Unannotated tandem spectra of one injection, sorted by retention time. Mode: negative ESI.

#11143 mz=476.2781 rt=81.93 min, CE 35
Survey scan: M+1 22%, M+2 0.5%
```
(279.263,990)
(280.255,1000)
(459.230,44)
```

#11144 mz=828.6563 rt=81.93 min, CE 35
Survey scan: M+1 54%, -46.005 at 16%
```
(282.339,37)
(447.485,51)
(454.447,34)
(542.569,43)
(755.248,65)
(768.620,40)
(782.518,1000)
(792.311,106)
(810.433,108)
```

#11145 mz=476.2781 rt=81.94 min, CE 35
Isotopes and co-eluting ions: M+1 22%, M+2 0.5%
```
(279.211,47)
(280.298,156)
(281.308,1000)
```

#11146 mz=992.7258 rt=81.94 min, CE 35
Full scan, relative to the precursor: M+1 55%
```
(559.668,429)
(567.592,896)
(690.596,199)
(721.743,213)
(791.403,227)
(843.648,368)
(916.402,618)
(934.098,340)
(945.565,1000)
(947.799,622)
(957.776,478)
(974.001,214)
(974.926,717)
(975.595,580)
(987.836,466)
```

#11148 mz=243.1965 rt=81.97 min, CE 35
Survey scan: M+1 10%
```
(155.074,104)
(169.117,524)
(197.152,1000)
(199.190,35)
(225.125,382)
```

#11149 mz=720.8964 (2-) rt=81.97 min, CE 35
```
(290.088,342)
(291.119,61)
(392.200,58)
(482.548,52)
(493.252,131)
(501.519,40)
(533.622,38)
(536.784,94)
(563.306,40)
(581.175,1000)
(582.179,71)
(611.057,68)
(658.061,61)
(667.637,52)
(676.390,60)
(698.891,117)
(701.797,76)
(702.873,41)
(860.544,579)
(861.507,198)
(1151.678,461)
(1152.527,120)
```

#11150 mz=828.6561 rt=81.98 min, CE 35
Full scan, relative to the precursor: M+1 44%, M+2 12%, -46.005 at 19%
```
(359.178,56)
(470.163,54)
(561.325,76)
(725.369,30)
(730.497,40)
(770.565,43)
(782.513,1000)
(790.694,131)
(792.118,48)
(798.365,82)
(810.487,105)
```

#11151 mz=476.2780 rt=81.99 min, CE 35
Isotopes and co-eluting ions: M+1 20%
```
(253.319,70)
(279.328,40)
(281.289,1000)
```

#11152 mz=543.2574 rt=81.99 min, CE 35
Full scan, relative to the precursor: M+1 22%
```
(152.849,214)
(222.971,35)
(227.248,1000)
(241.068,561)
(297.098,36)
(305.020,57)
(315.177,703)
(329.352,53)
(338.948,38)
(363.277,632)
(458.301,33)
(469.284,31)
(482.677,101)
(495.470,64)
(497.689,83)
(498.306,55)
(499.449,52)
(507.332,148)
(508.150,67)
(524.612,58)
(525.491,97)
```

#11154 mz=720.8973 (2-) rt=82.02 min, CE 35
```
(255.351,34)
(290.182,682)
(326.162,37)
(536.413,44)
(537.526,58)
(569.699,32)
(581.243,1000)
(582.145,96)
(647.591,49)
(674.376,30)
(675.264,45)
(699.367,50)
(860.551,458)
(861.503,247)
(1134.449,31)
(1151.564,666)
(1152.235,160)
(1152.851,112)
(1222.606,43)
```

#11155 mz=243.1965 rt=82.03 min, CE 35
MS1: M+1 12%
```
(155.113,144)
(156.182,37)
(169.089,613)
(170.098,314)
(197.160,1000)
(198.156,656)
(199.121,47)
(200.239,55)
(223.245,41)
(225.118,423)
(226.100,244)
```

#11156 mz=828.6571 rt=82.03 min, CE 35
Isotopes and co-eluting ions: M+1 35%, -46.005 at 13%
```
(279.262,45)
(282.341,82)
(401.937,76)
(606.004,42)
(709.639,34)
(714.786,65)
(782.574,1000)
(790.211,57)
(792.327,36)
```

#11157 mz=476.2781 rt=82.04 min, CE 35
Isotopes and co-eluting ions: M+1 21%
```
(253.260,59)
(279.215,77)
(280.272,179)
(281.346,1000)
(441.900,30)
```

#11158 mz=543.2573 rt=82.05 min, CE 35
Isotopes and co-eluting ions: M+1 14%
```
(153.004,281)
(162.830,49)
(214.091,34)
(223.044,110)
(228.026,40)
(241.070,1000)
(267.138,70)
(270.923,67)
(297.312,74)
(299.280,37)
(315.105,868)
(317.245,48)
(357.324,57)
(363.135,379)
(381.469,36)
(383.313,56)
(388.476,53)
(413.914,34)
(475.743,51)
(478.329,33)
(482.674,30)
(485.261,48)
(493.438,89)
(496.020,64)
(496.709,50)
(497.380,45)
(498.747,62)
(504.372,46)
(505.096,114)
(507.110,118)
(524.625,137)
(525.492,128)
```

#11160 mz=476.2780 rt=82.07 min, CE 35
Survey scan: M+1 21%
```
(279.253,1000)
```

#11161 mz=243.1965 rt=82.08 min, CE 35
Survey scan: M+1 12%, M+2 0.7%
```
(155.073,116)
(156.054,57)
(169.124,558)
(170.198,285)
(197.177,1000)
(198.175,609)
(199.181,31)
(200.155,35)
(225.207,341)
(226.220,226)
```

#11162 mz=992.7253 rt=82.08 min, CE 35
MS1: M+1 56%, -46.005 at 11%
```
(536.322,197)
(568.678,236)
(616.531,197)
(811.799,335)
(837.652,724)
(874.817,183)
(906.788,262)
(928.176,1000)
(940.479,405)
(946.444,957)
(971.793,304)
(973.749,953)
```

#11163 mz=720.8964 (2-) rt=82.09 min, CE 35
```
(225.201,41)
(290.075,875)
(291.084,132)
(493.151,86)
(536.751,59)
(537.594,111)
(563.176,65)
(572.281,30)
(581.215,1000)
(582.335,228)
(588.535,38)
(599.461,35)
(660.560,30)
(674.856,62)
(680.765,88)
(682.559,32)
(698.570,80)
(702.336,46)
(703.112,59)
(712.339,63)
(743.476,80)
(860.541,630)
(861.632,209)
(1151.566,691)
(1152.770,120)
```

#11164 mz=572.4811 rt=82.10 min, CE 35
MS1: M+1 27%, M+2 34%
```
(177.947,38)
(260.035,31)
(262.000,75)
(263.272,40)
(299.230,72)
(302.850,35)
(327.243,336)
(328.291,352)
(329.146,30)
(368.261,33)
(372.750,70)
(385.286,44)
(436.468,60)
(485.734,41)
(497.066,53)
(501.241,42)
(526.129,1000)
(528.340,150)
(534.137,341)
(536.305,282)
(536.979,71)
(554.541,82)
(555.337,65)
```

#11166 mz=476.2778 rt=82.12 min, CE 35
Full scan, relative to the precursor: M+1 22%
```
(279.235,1000)
```

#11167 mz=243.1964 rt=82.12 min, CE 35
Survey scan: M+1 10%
```
(155.087,121)
(156.165,63)
(169.149,661)
(170.093,381)
(197.152,1000)
(198.172,704)
(199.182,33)
(200.186,45)
(225.182,403)
(226.233,283)
```

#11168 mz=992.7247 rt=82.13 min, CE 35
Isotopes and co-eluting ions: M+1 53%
```
(430.281,107)
(661.328,206)
(685.630,52)
(731.082,376)
(790.893,72)
(902.880,93)
(934.739,52)
(946.547,1000)
(956.853,514)
(973.989,729)
(975.706,158)
```

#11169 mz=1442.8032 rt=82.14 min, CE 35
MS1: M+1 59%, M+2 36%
```
(563.437,130)
(580.454,425)
(581.222,208)
(955.940,130)
(1151.489,1000)
(1152.092,175)
(1221.458,609)
```

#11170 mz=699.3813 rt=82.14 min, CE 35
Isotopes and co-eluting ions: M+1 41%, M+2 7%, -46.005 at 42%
```
(397.222,183)
(653.174,1000)
(663.375,32)
```

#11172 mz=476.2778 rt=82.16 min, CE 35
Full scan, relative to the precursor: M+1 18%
```
(279.247,1000)
```

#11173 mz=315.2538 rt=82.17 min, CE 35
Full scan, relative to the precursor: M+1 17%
```
(183.167,263)
(185.123,225)
(199.173,79)
(279.260,122)
(294.780,39)
(297.311,1000)
```

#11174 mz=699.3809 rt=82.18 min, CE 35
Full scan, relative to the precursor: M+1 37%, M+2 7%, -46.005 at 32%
```
(397.243,126)
(653.250,1000)
```

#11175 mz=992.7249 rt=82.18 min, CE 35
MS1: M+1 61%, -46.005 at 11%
```
(360.223,198)
(748.459,218)
(902.089,107)
(924.163,115)
(930.585,94)
(946.288,1000)
(955.897,249)
(969.819,797)
```

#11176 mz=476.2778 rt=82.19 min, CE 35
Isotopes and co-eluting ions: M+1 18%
```
(279.279,1000)
```

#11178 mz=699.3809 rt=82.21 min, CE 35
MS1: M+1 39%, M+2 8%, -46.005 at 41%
```
(397.305,156)
(415.281,35)
(653.191,1000)
(663.486,35)
```

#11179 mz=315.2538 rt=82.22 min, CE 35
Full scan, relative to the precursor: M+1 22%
```
(183.142,168)
(185.143,212)
(199.106,101)
(253.190,61)
(255.249,138)
(279.239,73)
(295.231,285)
(297.284,1000)
```

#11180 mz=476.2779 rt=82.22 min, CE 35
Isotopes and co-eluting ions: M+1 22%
```
(279.255,1000)
(280.292,354)
```

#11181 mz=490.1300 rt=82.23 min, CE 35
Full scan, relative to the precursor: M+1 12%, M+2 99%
```
(279.198,32)
(454.168,1000)
```

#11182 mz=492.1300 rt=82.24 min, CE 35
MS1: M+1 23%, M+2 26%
```
(454.236,516)
(455.347,129)
(456.231,1000)
```

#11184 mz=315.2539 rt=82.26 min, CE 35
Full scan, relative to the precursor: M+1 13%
```
(183.105,193)
(185.095,191)
(199.113,93)
(279.217,115)
(295.284,423)
(296.196,33)
(297.283,1000)
```

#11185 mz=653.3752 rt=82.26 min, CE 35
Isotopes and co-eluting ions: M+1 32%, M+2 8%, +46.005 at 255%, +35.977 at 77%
```
(253.110,125)
(305.147,31)
(397.244,1000)
(415.194,184)
```

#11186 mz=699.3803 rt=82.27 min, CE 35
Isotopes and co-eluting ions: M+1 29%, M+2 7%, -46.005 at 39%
```
(397.152,74)
(398.388,30)
(415.165,31)
(653.190,888)
(654.285,1000)
```

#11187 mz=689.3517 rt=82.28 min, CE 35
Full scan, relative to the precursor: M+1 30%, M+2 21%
```
(253.188,67)
(323.241,60)
(397.248,1000)
(415.296,213)
(422.485,32)
(581.023,263)
(581.910,44)
(601.279,31)
(653.184,202)
```

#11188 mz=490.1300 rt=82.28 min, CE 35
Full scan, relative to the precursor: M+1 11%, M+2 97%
```
(454.180,1000)
```

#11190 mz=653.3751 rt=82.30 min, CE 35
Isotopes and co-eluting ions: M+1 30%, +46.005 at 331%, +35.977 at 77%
```
(253.099,103)
(305.146,35)
(323.022,57)
(397.290,1000)
(415.280,276)
```

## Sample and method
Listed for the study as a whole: food metagenome, blank sample
Instrument: LTQ-FT (Thermo Fisher Scientific)
Run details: food: Cheese (Parmesan); organism: food metagenome
Study: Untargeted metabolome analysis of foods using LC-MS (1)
